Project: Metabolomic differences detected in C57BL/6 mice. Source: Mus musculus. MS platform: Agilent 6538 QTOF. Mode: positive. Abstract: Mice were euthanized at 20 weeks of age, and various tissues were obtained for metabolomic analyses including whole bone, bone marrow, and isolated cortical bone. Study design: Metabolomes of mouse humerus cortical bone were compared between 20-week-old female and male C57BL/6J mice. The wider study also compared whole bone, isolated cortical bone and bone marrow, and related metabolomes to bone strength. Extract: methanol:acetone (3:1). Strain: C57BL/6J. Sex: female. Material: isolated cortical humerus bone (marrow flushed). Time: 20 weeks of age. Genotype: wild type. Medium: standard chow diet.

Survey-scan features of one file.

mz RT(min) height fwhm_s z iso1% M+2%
400.334 2.66 7.8e3 37 1 26 -
162.109 2.66 6.1e3 15 - - -
516.261 2.66 6.1e3 10 - - -
315.156 2.66 5.9e3 68 1 29 -
371.011 2.66 4.3e3 25 - - -
282.277 2.66 4.0e3 29 - - -
573.815 2.66 3.9e3 7 - - -
945.565 2.66 3.1e3 11 - - -
555.232 2.66 3.0e3 11 - - -
493.043 2.66 2.5e3 27 - - -
301.140 2.66 2.5e3 14 - - -
648.627 2.66 2.0e3 10 - - -
331.204 2.66 1.5e3 52 - - -
428.990 2.68 9.3e3 10 - - -
484.279 2.68 9.1e3 12 2 56 -
456.762 2.68 6.8e3 10 - - -
561.033 2.68 3.5e3 12 - - -
905.510 2.68 3.4e3 10 1 56 -
332.953 2.68 2.9e3 41 - - -
444.969 2.68 2.9e3 22 - - -
408.011 2.68 2.5e3 10 - - -
529.030 2.68 2.1e3 10 - - -
517.004 2.68 2.0e3 44 - - -
218.170 2.68 2.0e3 23 - - -
240.230 2.68 1.8e3 14 - - -
539.052 2.70 7.8e3 20 1 21 -
582.017 2.70 4.1e3 18 1 31 -
461.188 2.70 3.8e3 12 - - -
493.051 2.70 2.4e3 11 - - -
655.064 2.70 2.1e3 16 - - -
390.253 2.70 1.7e3 10 - - -
556.044 2.73 7.3e3 19 1 27 -
423.999 2.73 5.7e3 18 - - -
467.242 2.73 4.6e3 14 - - -
714.060 2.73 3.8e3 16 1 42 -
466.010 2.73 3.8e3 11 - - -
508.978 2.73 3.3e3 16 - - -
445.982 2.73 2.8e3 18 - - -
491.986 2.73 2.6e3 8 - - -
624.029 2.73 2.6e3 12 - - -
646.008 2.73 2.0e3 8 - - -
340.028 2.73 2.0e3 16 - - -
257.069 2.73 2.0e3 14 - - -
719.050 2.73 1.8e3 7 - - -
601.986 2.73 1.7e3 8 - - -
551.828 2.75 2.9e3 22 - - -
472.066 2.75 2.8e3 18 - - -
503.056 2.75 2.8e3 23 - - -
644.947 2.75 2.2e3 11 - - -
799.038 2.75 2.1e3 5 - - -
559.979 2.75 2.1e3 7 - - -
584.293 2.75 1.9e3 18 - - -
577.010 2.75 1.7e3 16 - - -
538.511 2.75 1.6e3 42 - - -
806.635 2.75 1.5e3 33 - - -
697.072 2.75 1.4e3 15 - - -
398.020 2.77 1.0e4 15 1 18 -
641.023 2.77 4.4e3 15 - - -
497.044 2.77 4.2e3 20 - - -
523.812 2.77 3.8e3 18 - - -
498.977 2.77 2.5e3 14 - - -
402.020 2.77 2.3e3 15 - - -
350.959 2.77 2.0e3 12 - - -
773.063 2.77 1.8e3 8 - - -
554.364 2.77 1.8e3 5 - - -
729.373 2.77 1.8e3 11 - - -
401.343 2.77 1.7e3 22 - - -
303.135 2.77 1.5e3 12 - - -
339.022 2.80 1.0e4 19 - - -
398.027 2.80 1.0e4 19 - - -
537.293 2.80 4.6e3 18 2 55 -
295.063 2.80 4.5e3 14 - - -
483.002 2.80 3.9e3 14 - - -
385.171 2.80 2.8e3 10 - - -
233.061 2.80 2.2e3 19 - - -
483.216 2.80 2.2e3 8 - - -
519.031 2.80 2.1e3 16 - - -
562.360 2.80 1.9e3 25 2 62 -
640.002 2.80 1.8e3 14 - - -
524.950 2.80 1.5e3 12 - - -
596.334 2.80 1.5e3 8 - - -
666.103 2.80 1.4e3 11 - - -
386.989 2.80 1.4e3 7 - - -
583.285 2.82 8.0e3 27 1 37 -
537.164 2.82 7.5e3 11 - - -
541.833 2.82 6.2e3 8 - - -
335.165 2.82 6.1e3 15 1 30 -
413.997 2.82 5.5e3 11 - - -
387.133 2.82 4.9e3 8 - - -
512.082 2.82 4.6e3 15 - - -
688.084 2.82 4.0e3 15 - - -
846.102 2.82 2.6e3 14 - - -
730.030 2.82 2.6e3 11 - - -
373.118 2.82 2.5e3 8 - - -
656.988 2.82 2.4e3 11 - - -
112.046 2.82 2.3e3 23 - - -
692.076 2.82 2.3e3 11 - - -
439.973 2.82 2.2e3 14 - - -
507.794 2.82 2.0e3 11 - - -
109.081 2.82 1.8e3 11 - - -
